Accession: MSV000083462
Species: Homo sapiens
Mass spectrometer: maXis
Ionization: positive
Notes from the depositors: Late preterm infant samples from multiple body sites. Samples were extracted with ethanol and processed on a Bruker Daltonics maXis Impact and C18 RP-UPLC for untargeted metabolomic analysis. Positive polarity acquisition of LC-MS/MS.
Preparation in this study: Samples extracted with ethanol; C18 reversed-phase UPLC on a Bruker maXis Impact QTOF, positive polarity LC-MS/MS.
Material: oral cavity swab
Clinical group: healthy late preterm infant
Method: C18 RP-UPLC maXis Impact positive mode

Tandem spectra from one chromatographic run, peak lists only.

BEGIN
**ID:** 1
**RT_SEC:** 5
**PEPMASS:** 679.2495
Peak m/z, Int.
365.1365, 100.0
337.1054, 57.6
366.1382, 21.3
338.1091, 9.7
END

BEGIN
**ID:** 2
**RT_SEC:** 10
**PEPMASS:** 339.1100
Peak m/z, Int.
337.1048, 100.0
105.0331, 57.2
163.0764, 41.3
215.0193, 12.8
149.0605, 8.8
209.0264, 5.5
197.0099, 5.5
179.0009, 4.8
END

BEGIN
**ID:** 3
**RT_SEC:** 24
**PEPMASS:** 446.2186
Peak m/z, Int.
132.1022, 100.0
86.0966, 55.0
233.0798, 12.4
149.0588, 10.9
272.0649, 6.8
200.0431, 5.2
276.9993, 4.2
191.0404, 3.5
133.1047, 3.1
END

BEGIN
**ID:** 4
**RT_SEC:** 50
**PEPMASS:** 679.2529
Peak m/z, Int.
365.1372, 100.0
337.1056, 55.6
366.1408, 24.2
338.1078, 10.6
END

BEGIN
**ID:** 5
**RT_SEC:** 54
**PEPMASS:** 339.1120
Peak m/z, Int.
337.1062, 100.0
105.0335, 54.5
163.0748, 43.1
240.1734, 19.4
147.1129, 9.9
127.0853, 8.9
339.1134, 8.2
130.0888, 7.8
244.1672, 7.2
128.1073, 6.9
267.0583, 5.5
84.0811, 5.2
155.0763, 5.1
70.0669, 5.0
157.0836, 5.0
86.0973, 4.6
149.0588, 4.4
197.0078, 4.3
337.0557, 4.2
74.0621, 4.1
END

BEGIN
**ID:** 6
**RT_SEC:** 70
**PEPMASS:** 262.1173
Peak m/z, Int.
86.0972, 100.0
105.0346, 55.8
END

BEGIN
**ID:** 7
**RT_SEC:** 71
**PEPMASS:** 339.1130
Peak m/z, Int.
337.1057, 100.0
105.0340, 80.1
163.0747, 43.6
181.0847, 26.5
240.1709, 14.9
215.0273, 11.7
149.0612, 10.4
130.0849, 6.6
244.1564, 6.6
183.1028, 5.1
158.0130, 4.7
127.0876, 4.5
END

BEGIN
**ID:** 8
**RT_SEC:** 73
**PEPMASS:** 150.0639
Peak m/z, Int.
105.0351, 100.0
95.0492, 21.3
77.0389, 15.5
106.0408, 5.4
END

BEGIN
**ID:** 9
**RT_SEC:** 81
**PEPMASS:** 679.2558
Peak m/z, Int.
365.1378, 100.0
337.1064, 52.7
366.1411, 23.1
338.1078, 10.7
END

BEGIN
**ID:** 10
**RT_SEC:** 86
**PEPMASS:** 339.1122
Peak m/z, Int.
337.1069, 100.0
105.0342, 63.0
163.0774, 57.7
240.1723, 14.6
215.0214, 11.3
139.0392, 7.1
253.0161, 6.3
244.1669, 6.2
183.0982, 5.1
END

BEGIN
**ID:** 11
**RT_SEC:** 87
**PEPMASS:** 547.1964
Peak m/z, Int.
337.1064, 100.0
338.1099, 21.7
233.0798, 14.1
339.1111, 3.4
END

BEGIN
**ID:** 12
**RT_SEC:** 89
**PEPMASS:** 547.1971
Peak m/z, Int.
337.1060, 100.0
338.1093, 21.4
233.0795, 14.4
339.1112, 4.2
END

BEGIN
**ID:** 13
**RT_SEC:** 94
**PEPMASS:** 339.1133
Peak m/z, Int.
337.1054, 100.0
105.0342, 55.2
163.0760, 35.2
244.1668, 7.5
70.0668, 7.0
240.1712, 7.0
215.0270, 5.7
149.0645, 4.2
END

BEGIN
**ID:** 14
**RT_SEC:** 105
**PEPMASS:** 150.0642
Peak m/z, Int.
105.0364, 100.0
95.0493, 23.1
77.0389, 13.5
106.0364, 7.5
END

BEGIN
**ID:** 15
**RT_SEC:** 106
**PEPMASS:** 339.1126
Peak m/z, Int.
337.1075, 100.0
105.0334, 57.7
163.0769, 38.8
268.1676, 10.3
215.0227, 9.1
244.1662, 9.1
240.1723, 8.8
127.0900, 5.3
END

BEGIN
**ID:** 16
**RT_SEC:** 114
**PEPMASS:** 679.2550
Peak m/z, Int.
365.1379, 100.0
337.1066, 52.6
366.1412, 21.6
338.1094, 11.8
367.1454, 3.6
END

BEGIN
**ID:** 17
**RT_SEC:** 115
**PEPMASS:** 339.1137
Peak m/z, Int.
337.1077, 100.0
105.0344, 67.2
163.0766, 44.9
215.0240, 6.7
197.0126, 6.2
147.1132, 5.7
240.1740, 5.7
149.0599, 5.2
181.0525, 5.2
217.0423, 4.6
END

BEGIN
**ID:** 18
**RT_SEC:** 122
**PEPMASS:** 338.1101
Peak m/z, Int.
338.1115, 100.0
215.0238, 45.7
105.0339, 37.1
267.0579, 21.3
217.0380, 19.9
127.0865, 16.7
103.0409, 15.6
285.0673, 15.1
84.0827, 14.0
86.0963, 14.0
240.1712, 14.0
END

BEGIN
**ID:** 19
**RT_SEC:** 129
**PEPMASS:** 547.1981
Peak m/z, Int.
337.1067, 100.0
338.1092, 23.6
233.0806, 12.2
339.1133, 3.3
END

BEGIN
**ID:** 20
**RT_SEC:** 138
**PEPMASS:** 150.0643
Peak m/z, Int.
105.0355, 100.0
95.0492, 33.1
77.0403, 28.9
106.0393, 5.9
150.0644, 3.2
END

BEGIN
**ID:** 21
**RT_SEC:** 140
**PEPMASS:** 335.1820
Peak m/z, Int.
149.0614, 100.0
150.0648, 60.6
105.0345, 37.3
167.0717, 18.4
137.0612, 14.3
106.0391, 13.8
215.0277, 7.7
197.0103, 6.9
240.1733, 6.4
70.0677, 5.8
95.0506, 5.3
244.1645, 5.3
268.1690, 5.1
285.0706, 5.0
179.0035, 4.8
175.1214, 4.2
129.1050, 3.9
151.0669, 3.9
267.0613, 3.4
77.0394, 3.3
144.1008, 3.1
END

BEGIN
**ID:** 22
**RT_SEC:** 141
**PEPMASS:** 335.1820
Peak m/z, Int.
149.0608, 100.0
150.0644, 52.8
105.0344, 39.8
167.0719, 22.1
106.0372, 14.6
215.0227, 14.1
137.0604, 13.3
240.1729, 11.0
197.0139, 6.8
244.1625, 5.3
86.0980, 4.5
285.0639, 4.4
151.0688, 4.3
127.0877, 4.0
179.0030, 3.6
END

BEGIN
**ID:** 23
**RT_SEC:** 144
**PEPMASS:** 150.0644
Peak m/z, Int.
105.0362, 100.0
95.0498, 34.2
77.0394, 22.3
106.0412, 7.4
END

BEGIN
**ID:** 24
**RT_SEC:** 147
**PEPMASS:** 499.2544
Peak m/z, Int.
185.0827, 100.0
221.1320, 51.9
364.1535, 42.4
143.1189, 33.4
153.0561, 32.0
129.1051, 31.5
167.0733, 28.4
261.1133, 25.9
186.0857, 25.6
341.2250, 25.0
149.0589, 24.7
337.1057, 23.8
376.7054, 21.8
147.1146, 20.9
145.0495, 20.6
201.1260, 20.6
86.0977, 19.0
251.1437, 18.6
258.1465, 18.2
233.1322, 17.9
376.2110, 17.0
394.1710, 16.8
197.0816, 16.6
365.1507, 16.6
97.0288, 15.7
376.1542, 15.7
84.0468, 15.6
130.0873, 15.4
END

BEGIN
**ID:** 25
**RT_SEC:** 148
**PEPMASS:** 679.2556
Peak m/z, Int.
365.1389, 100.0
337.1075, 50.0
366.1431, 21.8
338.1103, 8.7
END

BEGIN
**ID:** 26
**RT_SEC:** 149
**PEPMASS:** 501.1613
Peak m/z, Int.
501.1623, 100.0
185.0825, 11.0
364.1530, 3.5
341.2189, 2.9
317.0860, 2.5
268.0719, 2.2
105.0357, 2.1
259.0656, 2.0
153.0545, 1.8
376.1985, 1.7
486.1409, 1.7
221.1306, 1.7
351.1079, 1.5
244.1650, 1.4
261.1124, 1.4
154.0649, 1.3
86.0971, 1.3
237.0284, 1.3
295.0613, 1.3
END

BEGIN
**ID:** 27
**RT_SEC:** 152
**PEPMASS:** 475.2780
Peak m/z, Int.
199.1824, 100.0
86.0980, 77.2
185.0829, 38.6
197.0822, 34.9
227.1763, 27.4
209.0831, 25.0
194.0603, 24.5
230.1140, 23.5
129.1030, 23.2
147.1134, 21.9
167.0720, 21.6
331.1985, 18.6
294.1517, 18.3
200.1848, 17.3
227.0940, 17.1
230.1531, 17.1
395.2000, 16.1
313.1547, 14.2
178.0640, 13.7
251.1286, 12.5
442.2379, 12.3
263.0952, 11.7
251.0945, 10.4
212.1041, 9.3
170.0589, 9.2
331.1681, 9.2
195.0710, 9.2
133.0500, 8.2
END

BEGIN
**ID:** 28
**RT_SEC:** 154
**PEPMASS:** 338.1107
Peak m/z, Int.
338.1154, 100.0
86.0977, 79.8
180.0788, 77.4
110.0719, 60.9
240.1736, 54.5
105.0342, 51.9
147.1138, 43.9
215.0259, 34.6
268.1693, 33.8
129.1044, 33.0
244.1727, 31.4
285.0690, 30.6
84.0812, 25.5
163.0787, 22.9
127.0912, 21.8
130.0864, 21.5
84.0463, 20.2
END

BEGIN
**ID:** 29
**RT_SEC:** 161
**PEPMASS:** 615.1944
Peak m/z, Int.
337.1076, 100.0
338.1113, 16.9
301.0740, 11.4
END

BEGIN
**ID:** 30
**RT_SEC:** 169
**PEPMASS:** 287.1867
Peak m/z, Int.
167.0715, 100.0
107.0503, 27.2
163.0762, 25.0
135.0820, 18.0
195.1040, 17.6
86.0962, 9.7
168.0757, 8.3
105.0702, 6.4
199.1818, 6.0
154.0636, 4.9
103.0532, 4.8
180.0793, 4.4
145.0773, 3.8
164.0804, 3.7
193.0846, 3.7
130.0529, 3.6
137.0604, 3.5
84.0440, 3.2
115.0566, 3.2
123.0468, 3.2
131.0495, 3.2
133.0654, 3.1
215.0215, 3.1
END

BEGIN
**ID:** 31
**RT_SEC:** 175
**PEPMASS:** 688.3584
Peak m/z, Int.
312.1587, 100.0
482.2300, 63.2
464.2184, 53.1
553.2672, 44.3
171.0779, 38.5
153.0674, 35.3
381.1804, 29.4
363.1693, 27.4
189.1245, 18.9
483.2352, 17.6
554.2690, 17.5
465.2191, 16.7
173.0946, 15.4
290.1727, 13.3
500.2388, 13.0
254.1174, 12.8
313.1614, 12.2
272.1275, 12.0
161.0927, 11.9
183.1147, 11.2
242.1162, 10.9
341.1850, 10.4
143.0830, 10.4
74.0622, 10.2
189.0884, 9.8
399.1892, 9.2
284.1634, 8.4
211.1098, 8.1
END

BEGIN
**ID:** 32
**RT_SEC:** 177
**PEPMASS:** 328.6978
Peak m/z, Int.
149.0611, 100.0
105.0339, 27.8
244.1687, 17.7
107.0505, 9.7
147.1148, 8.8
86.0985, 8.4
175.0914, 8.1
70.0674, 8.0
104.0534, 6.6
130.0702, 4.7
129.1023, 3.9
173.0605, 3.7
173.1300, 3.6
END

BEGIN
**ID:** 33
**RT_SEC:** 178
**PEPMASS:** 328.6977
Peak m/z, Int.
149.0612, 100.0
105.0347, 29.9
244.1681, 23.7
173.1303, 20.6
86.0981, 13.1
147.1152, 12.8
215.1420, 11.3
172.1350, 10.5
104.0549, 8.0
70.0672, 6.7
175.0910, 5.8
129.1035, 5.6
130.0710, 5.1
258.1467, 5.0
226.1579, 3.4
231.0597, 3.3
84.0837, 3.2
END

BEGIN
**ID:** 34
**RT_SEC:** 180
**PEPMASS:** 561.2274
Peak m/z, Int.
387.1370, 100.0
249.0673, 87.4
296.1277, 55.9
279.1011, 44.7
86.0976, 42.8
262.0744, 39.1
231.0564, 38.7
237.0896, 29.5
143.1191, 20.7
388.1412, 18.4
270.1851, 17.8
157.0989, 17.4
182.0836, 16.2
171.1151, 15.9
228.1359, 15.2
285.1587, 14.6
216.0685, 13.8
385.2129, 13.5
384.2281, 12.8
286.1437, 12.8
250.1206, 12.4
136.0771, 11.2
213.0459, 9.1
165.0568, 7.9
520.2831, 6.7
339.2061, 6.4
275.1430, 6.3
250.0705, 6.1
END

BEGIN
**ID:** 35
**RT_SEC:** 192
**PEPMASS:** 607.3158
Peak m/z, Int.
199.1097, 100.0
291.1229, 79.4
365.1403, 73.2
181.0986, 46.1
267.1591, 40.6
337.1094, 29.8
296.1284, 29.7
427.2280, 24.9
279.1001, 21.6
171.1156, 20.1
312.1939, 17.1
200.1130, 16.3
262.0730, 14.9
114.0920, 14.7
237.0909, 12.6
605.2346, 12.5
153.1053, 11.9
292.1270, 11.5
284.1999, 11.4
366.1463, 10.7
143.1191, 10.4
86.0971, 9.7
216.0680, 9.4
228.1366, 8.4
338.1133, 7.9
182.0854, 7.6
265.1411, 7.1
163.0784, 7.0
END

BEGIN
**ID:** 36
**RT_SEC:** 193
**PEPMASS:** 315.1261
Peak m/z, Int.
149.0613, 100.0
105.0351, 34.4
120.0820, 16.1
150.0651, 8.4
106.0378, 3.0
END

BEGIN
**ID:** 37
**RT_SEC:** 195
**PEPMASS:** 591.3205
Peak m/z, Int.
183.1151, 100.0
156.0786, 55.9
365.1397, 31.7
155.1193, 28.0
86.0981, 22.6
337.1095, 22.6
411.2316, 21.4
307.1551, 16.6
296.1981, 15.7
269.1644, 14.1
169.1364, 12.7
229.1214, 12.0
312.1593, 11.2
184.1185, 10.7
296.1281, 10.3
110.0714, 10.2
298.1797, 9.9
136.0780, 9.5
227.1400, 9.5
279.1062, 9.1
262.0731, 8.4
281.1393, 8.3
163.0774, 8.2
277.1064, 8.0
182.0827, 7.9
300.1631, 7.2
275.0890, 7.1
199.1454, 7.0
END

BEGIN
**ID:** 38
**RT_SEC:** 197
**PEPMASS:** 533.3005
Peak m/z, Int.
185.1665, 100.0
213.1630, 53.7
310.1795, 44.1
181.0513, 30.0
86.0982, 28.9
249.1165, 24.6
147.1151, 22.1
526.2568, 18.0
136.0766, 16.7
72.0833, 15.0
425.2087, 14.8
129.1035, 14.1
186.1705, 12.7
229.1219, 10.9
217.0872, 10.4
130.0890, 9.5
251.1060, 8.6
311.1868, 7.9
314.1017, 7.6
214.1649, 6.9
201.1248, 6.8
352.1518, 6.5
312.2256, 6.4
445.2029, 6.4
182.0546, 5.7
332.1130, 5.6
292.1683, 5.3
328.1846, 4.8
END

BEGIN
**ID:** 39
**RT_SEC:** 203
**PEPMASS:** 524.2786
Peak m/z, Int.
267.1598, 100.0
228.0998, 95.9
171.0796, 59.1
143.1183, 53.7
246.1116, 49.1
166.0880, 34.1
86.0971, 33.8
161.0953, 26.8
120.0823, 26.5
181.0499, 25.7
331.2007, 21.5
229.1041, 15.1
279.1723, 14.9
116.0731, 14.6
171.1157, 14.2
189.0900, 13.8
281.1420, 11.1
268.1632, 11.0
337.1093, 11.0
213.1608, 10.6
149.0611, 9.8
143.0847, 9.5
129.1050, 9.0
247.1148, 8.0
332.2076, 7.6
169.1343, 7.6
136.0775, 7.3
359.1996, 7.3
END

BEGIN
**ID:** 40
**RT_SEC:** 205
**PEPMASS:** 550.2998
Peak m/z, Int.
285.1339, 100.0
286.1377, 18.6
267.1596, 17.2
337.1097, 17.1
166.0885, 14.2
120.0825, 13.5
451.2603, 6.5
287.1124, 6.1
291.1324, 5.8
338.1130, 5.7
547.2191, 5.3
231.0986, 5.0
169.0991, 4.8
421.2500, 4.8
303.1339, 4.6
321.1451, 4.4
305.1371, 4.3
268.1665, 4.3
287.1400, 4.2
319.1112, 3.5
338.1759, 3.5
181.0511, 3.3
307.1534, 3.3
548.2278, 3.3
452.2637, 3.2
203.1066, 3.2
309.1712, 3.1
72.0821, 3.1
END

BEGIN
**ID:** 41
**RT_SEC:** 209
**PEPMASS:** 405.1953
Peak m/z, Int.
167.0728, 100.0
136.0775, 50.7
105.0351, 18.6
163.0786, 18.1
86.0974, 17.2
132.0686, 11.6
149.0605, 10.9
161.0637, 10.7
245.1496, 8.6
249.1623, 8.1
131.0535, 7.9
168.0738, 7.8
215.1396, 7.7
123.0401, 7.5
179.0728, 7.1
166.0888, 7.0
193.0891, 7.0
120.0838, 6.6
181.0522, 6.0
233.0939, 6.0
137.0596, 5.8
405.1918, 5.8
181.0903, 5.3
END

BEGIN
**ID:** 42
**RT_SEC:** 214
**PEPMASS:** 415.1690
Peak m/z, Int.
263.0827, 100.0
245.0727, 93.3
211.1096, 42.3
227.0616, 37.9
141.1052, 19.1
205.0906, 16.3
221.1304, 15.6
173.0619, 14.2
264.0854, 11.0
281.0947, 10.6
246.0760, 10.2
86.0973, 9.3
169.0965, 8.9
167.0717, 8.8
145.0671, 8.3
217.0880, 8.2
188.0732, 7.8
209.0495, 6.7
105.0316, 6.3
132.1052, 6.0
149.0615, 5.4
172.1349, 5.3
190.0674, 5.2
415.1693, 5.2
109.1025, 4.7
120.0816, 4.5
212.1134, 4.3
247.0758, 4.2
END

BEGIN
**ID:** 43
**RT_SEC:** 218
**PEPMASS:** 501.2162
Peak m/z, Int.
501.2167, 100.0
268.0955, 11.3
107.0488, 9.2
291.1304, 7.9
181.0556, 6.6
86.0971, 6.4
203.0555, 6.3
499.2231, 6.2
105.0354, 5.9
185.0526, 5.9
120.0814, 5.6
136.0776, 5.6
166.0874, 5.4
235.0974, 5.4
159.0945, 5.4
84.0859, 5.3
285.0670, 5.3
114.0921, 5.2
261.1144, 5.2
286.1471, 5.0
133.0658, 4.9
265.1446, 4.8
355.1440, 4.8
282.1704, 4.7
319.1132, 4.6
END

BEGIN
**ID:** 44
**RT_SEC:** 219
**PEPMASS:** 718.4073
Peak m/z, Int.
274.1070, 100.0
201.1257, 57.0
256.0968, 57.0
456.2143, 53.0
474.2259, 46.3
359.1970, 41.5
173.1311, 26.7
387.1932, 23.1
569.3025, 22.7
86.0980, 20.1
587.3099, 19.6
316.1543, 18.4
718.4092, 15.5
298.1425, 13.6
343.1295, 13.4
275.1095, 11.6
457.2157, 11.6
254.1530, 11.3
385.1774, 10.7
361.1389, 10.6
360.2020, 9.4
438.2021, 9.1
245.1883, 8.9
159.0790, 8.8
475.2249, 8.7
141.0671, 8.2
342.1713, 7.9
403.1877, 7.9
END

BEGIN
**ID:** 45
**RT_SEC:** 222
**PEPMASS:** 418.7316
Peak m/z, Int.
149.0618, 100.0
105.0351, 23.0
211.0993, 18.3
150.0653, 5.7
END

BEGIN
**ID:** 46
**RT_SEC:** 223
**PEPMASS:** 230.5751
Peak m/z, Int.
105.0357, 100.0
215.0260, 65.2
149.0618, 52.5
197.0151, 39.9
179.0043, 23.6
106.0394, 11.0
95.0503, 10.5
160.9944, 10.2
150.0657, 7.8
77.0399, 6.5
216.0291, 6.1
163.0301, 4.5
198.0186, 3.9
181.0409, 3.1
END

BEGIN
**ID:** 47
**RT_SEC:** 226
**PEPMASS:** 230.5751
Peak m/z, Int.
105.0355, 100.0
149.0619, 64.2
215.0254, 32.4
197.0139, 19.6
179.0036, 15.0
150.0650, 11.9
106.0380, 8.4
77.0399, 7.8
160.9925, 7.0
95.0507, 6.6
163.0299, 3.2
56.9678, 3.0
END

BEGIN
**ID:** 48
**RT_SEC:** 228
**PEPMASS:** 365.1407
Peak m/z, Int.
365.1417, 100.0
349.2034, 43.1
120.0828, 32.5
105.0337, 16.8
86.0993, 14.9
247.0886, 14.1
251.1253, 11.3
282.0855, 10.3
215.0271, 10.2
197.0184, 9.2
363.1845, 8.7
243.1036, 8.1
149.0648, 7.4
153.0225, 7.2
205.0775, 6.9
353.1125, 6.5
163.1100, 6.4
158.0698, 6.3
285.0652, 6.1
END

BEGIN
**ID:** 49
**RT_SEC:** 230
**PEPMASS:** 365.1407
Peak m/z, Int.
251.1286, 100.0
365.1407, 91.0
349.2017, 38.2
215.0263, 23.2
105.0357, 20.1
247.0896, 18.5
293.1406, 15.7
197.0168, 14.8
243.1023, 14.5
363.1826, 14.5
120.0819, 14.1
99.0422, 14.0
309.1677, 11.9
233.1204, 11.3
363.2238, 10.7
149.0594, 9.8
202.1043, 9.1
167.0699, 8.8
265.1398, 8.4
163.0786, 8.0
179.0068, 8.0
229.0787, 7.6
81.0704, 7.5
137.0992, 7.5
191.1068, 7.4
350.2004, 7.2
159.0914, 7.1
347.1897, 6.9
END

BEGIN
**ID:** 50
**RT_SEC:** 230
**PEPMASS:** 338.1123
Peak m/z, Int.
215.0256, 100.0
197.0132, 85.0
338.1111, 85.0
336.1914, 53.6
267.0602, 48.7
285.0703, 44.7
105.0345, 40.1
109.0647, 31.0
221.0803, 28.4
209.0712, 27.2
335.1927, 24.9
251.0816, 22.6
136.0473, 22.1
319.1914, 22.1
135.0806, 20.8
152.0420, 20.8
125.0582, 19.8
234.1215, 19.8
179.0040, 19.3
END

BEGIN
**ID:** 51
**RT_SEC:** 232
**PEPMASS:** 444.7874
Peak m/z, Int.
233.0816, 100.0
120.0828, 27.7
234.0838, 17.4
228.1254, 10.7
169.0990, 6.5
129.1032, 6.4
86.0979, 6.3
105.0351, 6.0
230.1545, 5.6
247.0863, 5.2
297.1502, 4.7
268.1695, 4.5
166.0881, 4.4
391.0868, 4.0
84.0831, 4.0
209.0723, 3.7
251.1450, 3.4
163.0764, 3.2
270.1852, 3.1
121.0843, 3.0
149.0604, 3.0
END
